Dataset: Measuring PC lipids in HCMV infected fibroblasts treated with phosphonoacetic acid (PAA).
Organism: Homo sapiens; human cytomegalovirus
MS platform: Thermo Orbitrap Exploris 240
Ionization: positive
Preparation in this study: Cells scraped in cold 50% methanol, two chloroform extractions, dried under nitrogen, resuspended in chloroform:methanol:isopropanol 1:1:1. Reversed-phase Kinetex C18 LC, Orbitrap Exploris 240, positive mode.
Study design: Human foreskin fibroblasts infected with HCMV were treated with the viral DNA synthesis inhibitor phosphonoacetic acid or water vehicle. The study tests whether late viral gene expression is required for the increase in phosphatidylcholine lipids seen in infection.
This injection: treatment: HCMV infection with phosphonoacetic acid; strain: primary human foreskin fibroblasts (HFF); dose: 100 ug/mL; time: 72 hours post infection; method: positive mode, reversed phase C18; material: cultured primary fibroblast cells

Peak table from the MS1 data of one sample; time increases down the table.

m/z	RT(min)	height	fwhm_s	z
225.0429	4.84	7.8e4	11	-
996.6040	4.84	7.5e4	20	-
280.2635	4.84	7.1e4	11	-
371.2562	4.84	6.7e4	11	-
350.2779	4.84	6.7e4	10	-
512.3712	4.86	8.5e4	8	-
333.3000	4.86	6.9e4	12	-
438.2978	4.88	4.5e5	11	1
462.3063	4.88	1.1e5	27	-
527.3172	4.88	9.5e4	20	-
392.3735	4.88	8.0e4	10	-
406.3889	4.88	7.8e4	7	-
820.4991	4.88	7.5e4	22	-
514.3506	4.88	6.5e4	8	-
760.5813	4.88	6.4e4	9	-
570.2778	4.88	6.3e4	16	-
311.0980	4.89	9.2e5	9	-
237.0793	4.89	4.6e5	11	-
312.0969	4.89	1.5e5	10	-
658.5098	4.89	9.2e4	37	-
560.8712	4.89	8.6e4	37	-
460.2801	4.89	7.9e4	9	-
238.0786	4.89	7.0e4	10	-
644.4939	4.89	6.9e4	10	-
510.3552	4.91	2.8e5	13	1
360.1508	4.91	1.8e5	8	-
313.0949	4.91	1.5e5	8	-
614.4834	4.91	1.3e5	38	-
237.2213	4.91	9.8e4	18	-
300.2897	4.91	8.9e4	9	-
240.2322	4.91	6.9e4	11	-
527.4345	4.91	6.6e4	25	-
343.1243	4.91	6.5e4	6	-
440.3140	4.92	8.0e4	9	-
399.3257	4.92	7.3e4	6	-
556.3970	4.94	1.7e5	10	-
480.3447	4.94	1.5e5	17	-
356.0697	4.94	1.1e5	12	-
908.5520	4.94	9.2e4	23	-
702.5362	4.94	7.5e4	13	-
